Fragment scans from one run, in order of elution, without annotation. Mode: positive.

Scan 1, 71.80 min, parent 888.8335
#ProductMz, Relative
90.863, 6
110.848, 6
143.027, 7
184.072, 37
283.017, 100
284.022, 19
357.671, 7
370.340, 6
466.759, 8
504.480, 7
589.520, 10
606.550, 18
667.994, 8
729.828, 7
741.754, 8
750.677, 7
757.913, 8
804.104, 8

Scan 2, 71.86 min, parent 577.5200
#ProductMz, Relative
121.126, 4
125.143, 2
135.047, 11
137.166, 6
149.078, 8
151.109, 6
155.093, 2
163.093, 6
165.118, 6
169.115, 3
177.212, 2
205.144, 3
219.270, 3
221.241, 4
237.180, 8
239.209, 50
247.224, 21
265.217, 100
267.301, 3
281.281, 3
289.261, 2
295.248, 6
297.262, 2
303.257, 4
307.243, 6
309.263, 3
313.283, 13
321.286, 29
323.390, 4
341.412, 3
503.569, 14
521.556, 4
559.550, 3
569.019, 6

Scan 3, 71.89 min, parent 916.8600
#ProductMz, Relative
225.192, 8
284.106, 10
287.027, 7
294.203, 10
327.859, 7
394.103, 7
526.481, 12
548.539, 7
557.686, 8
559.265, 8
565.540, 7
566.582, 11
578.432, 19
587.576, 13
589.649, 14
603.595, 46
604.752, 16
605.585, 12
606.464, 9
615.642, 30
617.573, 100
631.631, 12
632.640, 33
633.556, 25
635.529, 14
656.599, 25
660.683, 15
672.790, 8
737.691, 7
780.635, 10
816.435, 10
831.787, 12
881.928, 17
888.532, 7
898.967, 48
899.918, 100

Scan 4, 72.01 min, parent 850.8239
#ProductMz, Relative
549.516, 7
551.531, 58
552.300, 3
563.627, 3
565.556, 3
577.553, 100
578.471, 3
579.567, 6
605.597, 5
833.762, 11

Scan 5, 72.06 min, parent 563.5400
#ProductMz, Relative
121.063, 9
123.043, 7
125.109, 6
127.102, 10
135.046, 13
137.055, 13
141.099, 10
149.056, 14
151.094, 7
155.051, 16
163.074, 12
165.161, 10
169.220, 10
177.171, 9
191.135, 7
193.181, 7
205.156, 8
219.200, 9
225.143, 38
237.170, 7
239.278, 7
247.220, 11
251.198, 18
263.242, 25
265.282, 18
281.232, 63
289.268, 45
297.313, 14
307.283, 100
309.306, 6
313.330, 6
321.299, 9
323.302, 25
327.344, 6
545.451, 13
546.557, 6

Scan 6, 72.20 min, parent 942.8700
#ProductMz, Relative
287.181, 5
305.268, 4
346.174, 5
587.907, 5
591.548, 5
593.714, 11
594.734, 10
595.722, 7
605.714, 8
615.698, 30
617.277, 9
631.713, 5
641.707, 5
643.650, 4
656.707, 4
657.632, 5
659.608, 19
660.782, 16
661.690, 10
662.322, 5
664.859, 5
669.769, 4
681.893, 6
687.590, 6
806.962, 5
810.338, 6
811.598, 4
814.776, 6
831.349, 3
857.730, 10
872.935, 3
878.014, 4
882.809, 5
907.226, 5
924.834, 26
925.950, 100

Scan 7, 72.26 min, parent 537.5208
#ProductMz, Relative
113.152, 6
123.075, 4
127.128, 11
137.182, 6
141.132, 14
155.112, 23
169.115, 16
179.209, 2
183.187, 13
225.137, 34
239.301, 20
257.323, 6
263.284, 18
281.213, 100
282.223, 13
283.245, 3
291.166, 2
297.301, 29
298.363, 3
309.325, 8
504.167, 16
505.146, 8
518.908, 10
520.091, 81
521.224, 23

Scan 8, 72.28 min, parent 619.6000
#ProductMz, Relative
135.066, 6
141.099, 4
149.121, 4
151.094, 5
163.165, 4
165.188, 7
169.161, 4
179.153, 5
183.197, 5
193.122, 5
197.207, 4
205.245, 6
207.261, 6
219.192, 6
225.236, 4
233.247, 4
239.271, 6
247.277, 5
261.288, 9
265.315, 6
279.287, 8
289.273, 5
293.349, 6
297.349, 7
307.357, 10
309.276, 9
319.348, 7
323.308, 4
337.345, 14
345.320, 36
363.355, 100
364.403, 6
373.429, 18
391.389, 35
601.538, 9
602.308, 6

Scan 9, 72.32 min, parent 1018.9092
#ProductMz, Relative
311.278, 2
649.605, 5
651.690, 2
673.699, 100
719.665, 15
735.793, 3
736.708, 4
737.729, 3
984.038, 3
1001.948, 65

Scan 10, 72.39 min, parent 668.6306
#ProductMz, Relative
283.306, 23
295.354, 8
311.373, 20
337.235, 5
339.385, 2
363.339, 2
369.405, 8
454.348, 3
544.613, 16
563.572, 5
572.962, 4
611.447, 3
625.462, 2
632.761, 3
638.362, 4
650.710, 100
651.627, 12
652.521, 3
659.958, 3
660.625, 3

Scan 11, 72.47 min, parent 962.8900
#ProductMz, Relative
550.580, 4
551.656, 2
577.594, 28
578.564, 75
579.561, 60
603.584, 2
604.657, 6
605.614, 13
606.594, 25
607.592, 22
632.700, 6
633.626, 8
634.654, 17
635.682, 14
659.639, 6
660.686, 20
661.644, 46
662.685, 83
663.682, 100
664.572, 3
687.671, 11
688.691, 46
689.706, 70
690.631, 4
691.651, 3
717.760, 3
928.063, 3
945.939, 68

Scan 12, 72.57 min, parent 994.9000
#ProductMz, Relative
314.287, 2
341.366, 3
365.963, 3
610.617, 2
619.744, 3
625.512, 2
626.613, 4
639.815, 2
645.706, 7
647.770, 17
648.747, 32
649.742, 39
653.487, 2
693.928, 3
708.614, 2
709.768, 3
710.760, 5
721.776, 4
723.736, 2
736.757, 3
737.867, 2
738.806, 8
739.768, 2
871.274, 2
909.792, 9
910.727, 2
912.908, 2
976.967, 8
977.943, 100
979.179, 3
994.898, 31

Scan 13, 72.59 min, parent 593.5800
#ProductMz, Relative
125.145, 12
127.150, 20
137.099, 22
152.151, 13
155.081, 46
156.196, 12
165.211, 12
166.157, 12
169.169, 40
170.202, 17
177.144, 11
183.184, 51
184.161, 25
239.271, 14
253.292, 40
266.273, 46
267.297, 25
281.276, 50
290.300, 12
291.271, 23
292.348, 29
297.320, 20
308.312, 50
309.371, 91
310.358, 66
311.349, 34
319.340, 22
323.302, 26
324.297, 39
325.281, 32
327.361, 30
337.404, 62
575.600, 39
576.615, 28
584.910, 100
585.615, 13

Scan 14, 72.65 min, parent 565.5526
#ProductMz, Relative
123.096, 6
127.098, 16
137.085, 6
141.110, 22
151.141, 4
155.141, 27
169.208, 33
179.221, 3
183.204, 26
197.242, 19
211.219, 14
239.262, 15
253.276, 42
257.297, 9
263.289, 5
267.260, 2
291.307, 36
297.287, 37
299.279, 2
308.355, 5
309.309, 100
310.382, 3
325.390, 6
341.389, 3
505.355, 4
547.445, 5
548.427, 4

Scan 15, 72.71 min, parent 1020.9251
#ProductMz, Relative
651.758, 5
663.859, 5
673.804, 37
719.800, 4
721.748, 12
735.656, 3
761.667, 2
935.835, 5
1003.964, 100

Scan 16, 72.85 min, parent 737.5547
#ProductMz, Relative
184.105, 14
184.941, 31
185.890, 8
211.018, 9
217.194, 9
263.312, 100
281.229, 9
340.214, 9
379.277, 24
385.254, 9
393.486, 12
400.721, 8
407.268, 9
413.404, 10
423.456, 15
455.406, 12
475.380, 26
485.675, 8
507.455, 18
520.335, 9
545.511, 14
591.730, 12
597.715, 10
601.485, 18
608.464, 8
611.786, 11
613.762, 16
624.518, 10
639.663, 15
663.473, 69
664.554, 15
677.319, 8
681.692, 17
690.518, 12
719.535, 75
720.689, 12

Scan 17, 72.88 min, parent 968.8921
#ProductMz, Relative
254.044, 4
600.631, 4
611.787, 7
619.679, 24
620.685, 5
621.804, 7
622.764, 43
623.680, 9
626.663, 10
639.509, 6
640.606, 13
647.744, 14
653.837, 6
655.486, 7
664.829, 14
667.639, 10
669.679, 5
682.771, 4
683.796, 6
687.612, 6
695.634, 4
697.695, 7
701.856, 7
709.699, 8
711.736, 9
712.806, 4
818.857, 4
832.604, 5
871.090, 6
879.628, 4
883.952, 11
884.721, 4
908.333, 4
909.131, 12
950.970, 42
951.959, 100

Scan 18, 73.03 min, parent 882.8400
#ProductMz, Relative
552.640, 6
553.578, 6
579.607, 27
580.604, 91
581.585, 100
582.267, 4
607.645, 7
608.632, 27
609.630, 33
882.838, 2

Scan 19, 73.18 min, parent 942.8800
#ProductMz, Relative
253.064, 7
283.189, 5
309.316, 5
390.331, 11
396.232, 5
565.755, 5
573.740, 15
576.545, 7
583.663, 18
593.604, 22
603.700, 7
613.846, 7
619.643, 12
637.840, 14
643.615, 26
655.752, 21
657.670, 32
658.715, 15
660.875, 38
661.832, 10
668.391, 7
676.307, 6
687.421, 11
713.625, 5
714.763, 9
797.554, 6
844.777, 9
883.612, 20
885.246, 8
906.451, 12
908.173, 8
911.049, 7
920.250, 7
925.805, 100
926.499, 15
927.447, 10

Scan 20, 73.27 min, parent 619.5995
#ProductMz, Relative
135.170, 7
137.168, 6
141.133, 3
149.115, 7
151.145, 7
155.183, 4
163.142, 8
165.175, 3
169.157, 5
177.192, 4
179.179, 7
183.202, 3
191.137, 4
193.177, 4
205.242, 8
237.216, 3
239.262, 4
247.278, 8
253.251, 3
261.256, 7
263.273, 3
265.270, 5
275.239, 5
281.315, 9
289.337, 6
293.322, 4
297.333, 5
309.364, 3
321.393, 2
335.361, 4
337.354, 5
345.426, 59
363.367, 100
373.361, 29
391.415, 52
601.742, 4

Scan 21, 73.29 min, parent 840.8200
#ProductMz, Relative
184.128, 11
236.068, 28
358.400, 5
505.226, 6
515.478, 5
523.544, 4
538.714, 5
539.536, 4
551.655, 4
552.593, 14
553.598, 6
565.623, 22
566.586, 54
567.686, 100
580.650, 4
585.670, 16
586.620, 5
595.601, 5
612.696, 5
627.959, 9
643.852, 5
654.608, 4
655.722, 67
656.843, 5
677.641, 5
725.732, 9
726.643, 5
739.582, 5
755.583, 9
756.629, 7
770.615, 13
780.638, 6
781.705, 63
782.697, 23
822.673, 23
823.777, 41

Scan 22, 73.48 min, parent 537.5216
#ProductMz, Relative
113.149, 7
123.152, 5
125.070, 2
127.122, 11
141.103, 13
155.133, 23
165.145, 2
169.123, 18
179.178, 2
183.081, 10
225.136, 38
239.195, 15
257.233, 3
263.248, 25
281.228, 100
282.003, 11
297.263, 27
299.344, 3
309.355, 5
450.364, 3
496.296, 2
504.159, 19
505.243, 2
507.575, 3
519.575, 20
520.208, 54
521.196, 18
529.151, 4

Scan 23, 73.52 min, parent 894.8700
#ProductMz, Relative
283.055, 3
537.674, 3
549.599, 5
551.634, 42
564.661, 6
565.531, 54
566.599, 4
578.595, 3
579.623, 27
581.709, 2
591.796, 2
593.604, 97
594.635, 4
595.750, 13
606.535, 4
607.604, 71
610.276, 2
611.597, 3
612.676, 7
613.715, 6
620.717, 23
621.632, 100
622.384, 5
634.647, 4
635.604, 28
636.545, 2
637.790, 2
648.742, 3
649.748, 14
652.685, 3
809.627, 7
810.735, 6
835.769, 5
861.943, 3
876.809, 6
877.945, 31

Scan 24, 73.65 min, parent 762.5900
#ProductMz, Relative
184.025, 100
185.023, 25
186.018, 9
378.400, 2
577.646, 14
621.670, 4
744.802, 2

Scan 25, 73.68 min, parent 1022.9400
#ProductMz, Relative
385.329, 3
417.421, 4
507.619, 4
609.681, 4
611.738, 2
628.566, 3
652.677, 3
653.617, 2
665.842, 5
673.639, 6
675.799, 10
676.822, 28
677.762, 17
679.463, 7
689.591, 4
720.836, 4
721.828, 3
723.975, 3
736.698, 3
738.567, 8
741.731, 5
749.712, 5
763.929, 3
883.854, 3
886.790, 3
922.958, 4
925.036, 2
938.051, 18
946.533, 5
957.737, 3
962.916, 8
977.741, 3
978.778, 6
987.763, 6
1004.622, 3
1005.994, 100

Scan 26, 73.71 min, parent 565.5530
#ProductMz, Relative
123.086, 4
125.150, 5
127.164, 25
137.095, 8
141.102, 23
151.053, 6
155.166, 37
165.194, 11
169.162, 51
183.200, 34
197.156, 21
211.155, 13
221.265, 10
225.284, 23
239.280, 18
253.255, 56
257.313, 6
263.301, 20
281.324, 60
283.339, 4
285.247, 6
291.286, 44
292.057, 4
297.305, 40
309.255, 100
313.173, 4
325.364, 24
341.334, 10
446.732, 3
505.174, 11
507.381, 3
523.289, 5
537.495, 3
547.669, 13
548.423, 12
556.942, 7

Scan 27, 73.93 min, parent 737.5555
#ProductMz, Relative
184.098, 36
186.102, 18
187.186, 6
213.188, 9
263.326, 100
295.350, 8
301.275, 5
303.193, 6
319.164, 6
353.396, 9
369.284, 37
370.255, 8
383.310, 6
401.234, 7
425.416, 16
435.513, 5
451.458, 23
475.392, 15
481.418, 7
495.317, 12
506.127, 6
551.540, 6
559.708, 6
591.670, 32
597.320, 10
602.702, 5
613.596, 49
625.877, 13
663.568, 69
664.683, 13
669.196, 13
681.735, 17
702.779, 16
719.677, 28
720.492, 25
721.157, 6

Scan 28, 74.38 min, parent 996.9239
#ProductMz, Relative
486.944, 2
577.526, 2
585.508, 3
611.617, 4
628.607, 2
649.769, 45
650.687, 3
668.560, 3
669.766, 3
685.706, 3
692.934, 2
695.718, 2
701.188, 3
709.622, 2
723.776, 11
732.686, 2
737.826, 3
857.405, 2
860.637, 3
911.916, 6
950.709, 3
978.608, 3
979.936, 100

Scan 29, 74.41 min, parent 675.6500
#ProductMz, Relative
149.193, 7
150.144, 5
151.106, 6
165.116, 9
169.100, 4
184.125, 19
192.202, 6
219.184, 8
235.278, 6
239.249, 7
247.198, 8
248.238, 7
249.183, 4
261.303, 14
262.194, 5
265.275, 10
289.313, 6
309.260, 5
317.363, 5
319.340, 5
323.337, 8
325.321, 10
337.352, 4
373.411, 40
374.438, 52
375.430, 43
380.329, 6
391.381, 89
392.450, 100
393.403, 82
401.425, 40
419.452, 35
544.522, 6
563.609, 5
657.595, 34
658.445, 9

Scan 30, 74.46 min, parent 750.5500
#ProductMz, Relative
184.097, 4
185.096, 2
266.293, 3
359.297, 4
361.287, 16
364.285, 100
365.266, 6
366.320, 3
386.357, 3
387.375, 45
390.302, 66
392.331, 25
609.582, 15
626.602, 4
707.577, 8
732.678, 32
733.622, 3

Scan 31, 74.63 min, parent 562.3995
#ProductMz, Relative
132.106, 9
135.089, 7
176.218, 6
179.196, 8
219.225, 8
227.259, 6
237.186, 6
256.252, 7
264.302, 6
283.333, 18
299.112, 9
305.353, 7
307.346, 7
308.250, 8
311.236, 9
314.331, 5
321.388, 6
331.383, 6
334.101, 11
335.226, 6
341.113, 6
372.264, 11
402.257, 7
405.297, 18
411.307, 6
412.438, 6
436.818, 8
446.382, 16
464.168, 6
471.535, 17
475.163, 31
490.568, 8
503.489, 13
506.332, 20
544.609, 100
545.460, 52

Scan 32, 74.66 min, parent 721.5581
#ProductMz, Relative
184.026, 100
185.028, 17
580.732, 4
595.470, 5
597.609, 8
606.498, 25
661.587, 12
703.786, 8
704.534, 14

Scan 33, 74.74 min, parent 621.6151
#ProductMz, Relative
113.086, 7
127.129, 16
137.130, 5
141.080, 20
151.057, 7
155.189, 46
169.206, 36
179.169, 9
183.200, 42
197.218, 41
211.149, 53
221.168, 6
225.234, 42
235.122, 6
239.189, 64
249.296, 5
267.319, 16
269.233, 4
271.253, 4
279.341, 5
281.304, 12
295.257, 5
297.254, 58
308.228, 4
309.359, 60
319.346, 7
337.389, 21
363.392, 6
364.418, 13
365.437, 100
375.407, 15
393.483, 11
565.508, 20
574.508, 8
603.637, 29
604.632, 6

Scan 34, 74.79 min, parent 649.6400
#ProductMz, Relative
135.128, 5
141.179, 5
151.163, 6
165.193, 7
169.182, 6
183.227, 6
197.213, 8
205.245, 5
211.256, 7
219.250, 5
220.158, 6
225.195, 6
239.272, 7
253.293, 5
262.302, 5
275.326, 7
281.352, 5
297.292, 9
298.329, 5
309.371, 5
323.263, 4
324.333, 6
337.370, 7
364.388, 6
365.438, 10
373.413, 26
374.417, 55
375.416, 20
391.417, 54
392.447, 100
393.431, 49
593.454, 5
630.956, 6
631.718, 21
632.642, 8
649.631, 30

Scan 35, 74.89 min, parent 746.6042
#ProductMz, Relative
184.029, 100
605.632, 68
703.616, 11
704.501, 3

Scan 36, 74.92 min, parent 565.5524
#ProductMz, Relative
127.073, 12
141.870, 2
155.189, 21
179.170, 2
197.242, 18
235.234, 4
239.227, 20
249.210, 2
253.256, 61
257.248, 7
263.281, 7
267.266, 5
281.302, 28
291.282, 25
297.273, 34
299.375, 5
307.091, 2
309.310, 100
310.378, 3
325.386, 7
341.397, 6
342.353, 2
353.406, 5
355.241, 2
439.525, 3
458.958, 3
490.572, 3
529.543, 3
535.817, 2
547.720, 22
548.461, 17
557.439, 2

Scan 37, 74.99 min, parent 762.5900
#ProductMz, Relative
184.020, 100
185.002, 23
186.009, 11
378.278, 5
385.312, 3
577.582, 12
621.618, 4
744.589, 2
745.566, 2

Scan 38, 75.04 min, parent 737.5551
#ProductMz, Relative
184.109, 26
186.109, 20
195.055, 7
197.206, 7
201.213, 11
235.086, 6
263.312, 100
273.282, 6
378.448, 6
425.367, 6
427.417, 7
441.409, 10
451.542, 12
453.444, 10
455.240, 7
473.287, 8
475.556, 16
511.414, 8
519.239, 6
527.680, 6
547.601, 6
583.588, 8
591.665, 53
599.753, 13
601.622, 7
602.561, 7
606.108, 11
607.546, 17
613.591, 30
625.573, 8
663.608, 55
664.348, 16
679.449, 9
718.825, 10
719.597, 37
720.605, 7

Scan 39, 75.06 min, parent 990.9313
#ProductMz, Relative
577.604, 43
579.597, 13
605.635, 90
607.626, 6
633.736, 4
635.710, 2
661.755, 8
663.715, 17
689.720, 100
690.355, 3
691.738, 86
717.767, 53
974.024, 12

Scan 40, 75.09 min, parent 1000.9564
#ProductMz, Relative
593.600, 5
630.654, 8
633.636, 28
647.798, 27
648.704, 10
650.782, 22
651.826, 6
653.592, 22
660.834, 8
661.688, 6
670.298, 6
671.792, 9
676.825, 8
690.112, 5
701.757, 68
716.713, 4
727.961, 11
775.694, 5
808.633, 3
812.397, 3
819.773, 8
825.393, 12
833.789, 25
850.625, 16
855.709, 12
864.503, 7
865.466, 10
943.172, 17
962.385, 8
970.622, 8
983.060, 43
984.060, 100

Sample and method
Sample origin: Homo sapiens
Mass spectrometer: LTQ Orbitrap Velos
Preparation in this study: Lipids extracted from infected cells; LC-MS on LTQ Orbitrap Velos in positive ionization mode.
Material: cells
Time: 72 h post-infection
Method: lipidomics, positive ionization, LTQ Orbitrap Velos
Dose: MOI 5
Strain: 2B4
Treatment: icSARS-CoV infection
Study: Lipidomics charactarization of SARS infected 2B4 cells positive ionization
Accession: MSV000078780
